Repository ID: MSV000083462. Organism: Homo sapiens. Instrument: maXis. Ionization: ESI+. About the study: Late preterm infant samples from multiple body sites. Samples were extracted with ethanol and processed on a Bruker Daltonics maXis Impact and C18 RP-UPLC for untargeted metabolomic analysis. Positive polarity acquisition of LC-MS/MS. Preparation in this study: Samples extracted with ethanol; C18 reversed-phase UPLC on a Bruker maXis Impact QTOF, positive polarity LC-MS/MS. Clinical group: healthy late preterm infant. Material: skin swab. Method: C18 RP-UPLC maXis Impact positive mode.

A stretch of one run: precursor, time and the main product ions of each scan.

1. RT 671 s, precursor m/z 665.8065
<peaks>
87.044=24
117.091=66
186.123=28
233.112=20
261.140=25
313.200=37
331.211=30
371.249=26
380.250=44
380.754=25
389.249=41
409.270=57
409.766=21
429.300=22
438.290=100
438.788=32
447.293=73
467.314=63
467.817=27
496.327=67
505.337=62
507.342=21
525.348=21
525.865=27
554.882=20
563.375=31
621.422=53
663.473=43
</peaks>

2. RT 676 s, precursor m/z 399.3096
<peaks>
115.963=7
116.971=5
117.961=13
133.976=6
352.681=16
353.182=7
353.678=11
399.310=100
</peaks>

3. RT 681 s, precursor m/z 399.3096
<peaks>
115.967=8
133.973=12
264.104=7
352.679=7
399.311=100
</peaks>

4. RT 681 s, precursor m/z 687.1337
<peaks>
115.075=6
117.093=8
337.109=6
351.227=5
380.247=8
380.747=4
389.254=5
409.271=6
409.773=4
447.284=5
467.308=5
467.810=6
496.332=5
505.340=4
525.361=8
563.339=3
563.372=5
564.377=3
621.421=5
679.457=5
687.138=100
</peaks>

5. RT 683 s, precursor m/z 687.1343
<peaks>
99.079=2
157.104=3
215.145=2
302.212=3
337.111=4
380.248=3
381.240=2
389.248=2
409.266=4
409.768=2
438.289=4
438.784=1
447.291=3
448.295=2
467.305=3
496.290=2
496.334=3
503.341=2
505.340=2
525.353=2
554.374=3
563.377=2
621.416=2
679.461=5
687.138=100
</peaks>

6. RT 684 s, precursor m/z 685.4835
<peaks>
115.076=39
117.093=33
174.071=32
203.089=32
233.173=39
244.170=33
313.200=37
337.113=62
338.106=31
389.253=88
409.267=100
409.759=31
438.291=79
447.293=76
467.305=40
467.820=47
496.322=48
496.835=43
505.329=47
506.338=32
525.350=40
563.377=39
583.894=34
591.369=31
621.418=89
622.418=33
679.459=54
</peaks>

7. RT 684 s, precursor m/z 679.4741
<peaks>
117.092=6
157.102=8
175.135=7
244.163=4
288.881=4
337.105=38
338.111=4
351.225=6
365.137=100
366.141=28
380.249=12
380.746=4
389.258=8
409.269=10
429.288=5
438.285=15
439.303=4
445.277=4
467.307=12
495.830=4
496.327=8
505.339=8
525.340=6
563.384=6
603.399=4
621.416=6
677.126=4
677.415=12
</peaks>

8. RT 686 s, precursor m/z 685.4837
<peaks>
117.091=40
157.120=58
175.134=50
186.126=34
187.134=34
203.094=31
215.146=43
337.102=34
351.225=40
380.247=38
380.749=63
389.253=73
390.257=46
409.271=80
429.283=38
438.286=73
438.792=77
447.301=66
467.309=56
467.810=32
487.323=34
496.330=100
496.826=47
505.338=76
524.344=32
563.368=69
621.423=60
679.463=73
</peaks>

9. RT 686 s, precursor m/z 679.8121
<peaks>
108.087=7
117.093=10
175.135=7
186.126=9
288.882=5
331.209=6
337.106=37
338.108=10
342.224=9
365.139=100
366.142=21
371.242=6
380.244=15
380.744=6
389.251=10
409.267=21
409.767=8
438.289=19
438.788=10
447.291=8
467.312=16
496.331=14
496.828=5
505.329=9
525.355=10
563.380=13
621.414=5
677.409=10
</peaks>

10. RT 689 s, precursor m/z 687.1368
<peaks>
157.103=2
186.125=3
233.174=2
313.202=1
322.210=1
351.224=3
371.243=3
380.248=4
380.751=2
389.253=3
409.265=2
409.770=2
429.282=2
438.286=3
438.790=2
447.296=3
467.311=4
496.332=3
496.838=2
505.330=4
525.348=2
554.376=1
563.381=2
612.413=1
621.420=3
679.466=3
680.465=1
687.139=100
</peaks>

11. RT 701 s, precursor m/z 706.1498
<peaks>
115.076=3
117.089=3
342.227=2
365.136=38
366.144=9
371.243=3
380.247=2
389.258=3
390.261=4
438.292=3
447.304=3
467.308=4
495.324=2
496.322=4
496.830=5
505.338=3
526.354=2
563.366=3
603.395=2
621.425=4
679.459=4
706.148=100
</peaks>

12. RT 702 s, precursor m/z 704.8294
<peaks>
99.082=10
186.120=8
313.195=9
351.223=16
365.137=100
366.140=17
371.240=9
380.252=14
380.751=13
409.262=13
438.289=15
438.781=11
447.296=27
467.310=16
467.808=9
496.328=17
496.832=15
505.342=16
506.339=10
525.353=9
554.872=12
563.381=12
621.422=17
679.454=10
</peaks>

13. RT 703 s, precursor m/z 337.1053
<peaks>
335.183=12
337.107=100
</peaks>

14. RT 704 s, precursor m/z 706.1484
<peaks>
117.091=4
157.106=2
342.218=2
351.223=3
365.137=28
366.139=4
380.252=4
380.749=2
389.255=4
409.262=4
409.774=2
438.290=5
438.792=2
447.291=7
467.310=6
467.810=2
487.328=2
496.335=2
505.334=4
525.864=3
545.361=2
554.381=2
554.863=2
563.370=4
621.422=4
679.466=5
680.459=2
706.149=100
</peaks>

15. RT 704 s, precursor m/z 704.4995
<peaks>
117.093=19
175.133=14
186.122=11
215.145=10
331.212=11
365.135=100
366.137=19
371.243=11
380.249=13
380.743=12
389.250=20
408.758=9
409.260=19
409.770=10
438.293=31
438.796=19
447.293=17
467.309=19
467.817=18
496.331=11
505.340=14
525.359=13
563.380=15
564.379=9
583.400=20
621.422=12
679.462=25
690.468=10
</peaks>

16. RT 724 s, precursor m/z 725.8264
<peaks>
117.090=4
389.253=5
725.830=100
</peaks>

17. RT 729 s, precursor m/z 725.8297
<peaks>
371.244=1
409.271=2
438.274=1
467.304=1
505.339=2
554.374=1
723.999=1
725.831=100
</peaks>

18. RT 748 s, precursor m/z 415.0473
<peaks>
105.035=26
149.060=100
150.062=8
150.984=11
151.987=2
168.994=6
176.997=2
182.973=2
195.009=11
196.016=2
202.895=2
210.988=2
212.985=19
220.989=3
230.996=5
237.998=2
239.001=20
240.000=2
257.006=2
265.019=4
283.027=30
284.026=4
415.043=2
</peaks>

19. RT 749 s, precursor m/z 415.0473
<peaks>
105.035=29
149.060=100
150.064=13
150.984=10
168.993=7
176.999=4
194.977=5
195.010=8
204.968=2
209.059=2
210.992=2
212.985=10
220.989=4
230.995=4
239.000=22
257.008=2
265.016=3
283.026=29
284.021=3
413.322=2
415.047=3
</peaks>
